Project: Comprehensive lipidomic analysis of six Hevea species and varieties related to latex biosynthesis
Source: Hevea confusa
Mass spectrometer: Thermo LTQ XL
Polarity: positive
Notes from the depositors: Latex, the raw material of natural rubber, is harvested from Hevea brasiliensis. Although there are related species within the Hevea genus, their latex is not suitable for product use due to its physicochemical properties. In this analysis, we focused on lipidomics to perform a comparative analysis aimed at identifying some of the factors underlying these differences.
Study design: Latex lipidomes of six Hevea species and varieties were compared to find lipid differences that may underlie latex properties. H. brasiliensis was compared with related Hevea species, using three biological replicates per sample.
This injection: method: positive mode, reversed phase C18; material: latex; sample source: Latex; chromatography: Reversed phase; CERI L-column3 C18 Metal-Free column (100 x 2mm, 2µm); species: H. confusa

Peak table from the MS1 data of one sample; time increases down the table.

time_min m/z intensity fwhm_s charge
23.43 646.9 1.6e4 12 -
23.43 646.9 1.5e4 16 -
23.43 646.8 1.5e4 12 -
23.43 646.9 1.4e4 12 -
23.43 646.8 1.3e4 12 -
23.43 697.2 1.2e4 806 -
23.43 646.8 1.2e4 12 -
23.43 646.8 1.2e4 12 -
23.43 646.7 1.1e4 12 -
23.43 646.7 1.1e4 12 -
23.46 647.5 1.7e7 16 1
23.46 648.5 7.4e6 10 1
23.46 814.7 4.4e4 16 1
23.46 647.0 2.1e4 16 -
23.46 646.7 1.3e4 12 -
23.46 646.6 1.2e4 12 -
23.53 647.5 1.0e7 16 1
23.53 837.7 2.1e5 18 1
23.53 832.7 1.4e5 18 1
23.53 853.6 6.4e4 16 1
23.53 994.8 4.7e4 16 1
23.53 949.8 2.4e4 14 -
23.59 647.5 5.0e6 16 1
23.59 860.7 1.2e5 16 1
23.66 397.4 7.8e4 24 1
23.66 846.7 3.2e4 16 1
23.66 768.6 1.6e4 16 -
23.72 863.7 2.2e5 16 1
23.72 858.7 1.9e5 16 1
23.72 886.7 1.6e5 16 1
23.72 879.6 6.5e4 16 1
23.72 818.7 3.5e4 16 1
23.72 741.7 2.4e4 16 -
23.72 810.7 2.4e4 24 -
23.72 713.7 1.6e4 11 -
23.72 1048.8 1.6e4 16 1
23.79 1074.8 4.1e4 16 1
23.79 1080.8 1.4e4 12 -
23.85 911.8 1.7e4 16 -
23.85 910.8 1.7e4 16 -
23.92 884.7 7.4e4 20 1
23.92 754.6 5.4e4 20 1
23.92 906.7 5.2e4 16 1
23.92 1064.9 4.7e4 16 1
23.92 1037.9 2.9e4 16 -
23.92 595.6 2.4e4 16 -
23.92 929.8 2.2e4 16 1
23.92 922.7 1.8e4 20 -
23.92 470.3 1.7e4 16 -
23.92 488.4 1.5e4 20 -
23.92 738.6 1.5e4 20 -
23.92 784.7 1.4e4 12 -
23.92 1041.8 1.2e4 16 -
23.99 782.7 6.9e4 20 -
23.99 699.6 6.5e4 20 1
23.99 1224.9 1.9e4 41 1
24.06 1229.9 1.9e4 24 1
24.12 730.7 3.4e4 16 1
24.12 1002.8 1.5e4 12 -
24.26 858.7 3.2e4 24 1
24.26 851.7 1.8e4 20 1
24.26 715.2 1.7e4 56 -
24.33 1050.8 2.3e4 20 1
24.40 397.4 2.7e4 12 -
24.40 676.6 1.4e4 24 -
24.46 888.8 3.9e5 12 1
24.46 1081.8 1.5e4 16 1
24.46 666.6 1.4e4 24 -
24.53 860.7 5.7e5 16 1
24.53 865.7 4.2e5 16 1
24.53 397.4 1.7e5 12 1
24.53 881.7 1.2e5 16 1
24.53 768.7 7.1e4 20 1
24.53 1076.8 4.4e4 20 1
24.53 935.7 4.3e4 12 1
24.53 840.7 3.5e4 20 -
24.53 795.6 3.2e4 20 1
24.53 429.3 2.5e4 16 1
24.53 980.8 2.2e4 28 -
24.53 874.7 1.8e4 29 1
24.53 1200.9 1.2e4 20 -
24.60 750.6 2.9e5 20 1
24.60 718.6 2.9e5 12 -
24.60 749.6 1.4e5 20 -
24.60 789.6 2.9e4 12 1
24.60 772.6 2.2e4 20 -
24.60 808.7 1.2e4 20 -
24.66 690.6 4.6e5 16 1
24.66 673.6 2.5e5 16 1
24.66 413.3 1.6e5 16 1
24.66 453.3 6.9e4 16 1
24.66 695.5 6.9e4 20 1
24.66 481.4 5.5e4 12 1
24.66 711.5 4.9e4 16 -
24.66 467.4 3.5e4 12 1
24.66 205.2 3.0e4 28 -
24.66 1226.9 2.9e4 24 1
24.66 591.5 2.9e4 16 -
24.66 1231.9 2.0e4 20 -
24.66 219.1 1.8e4 16 -
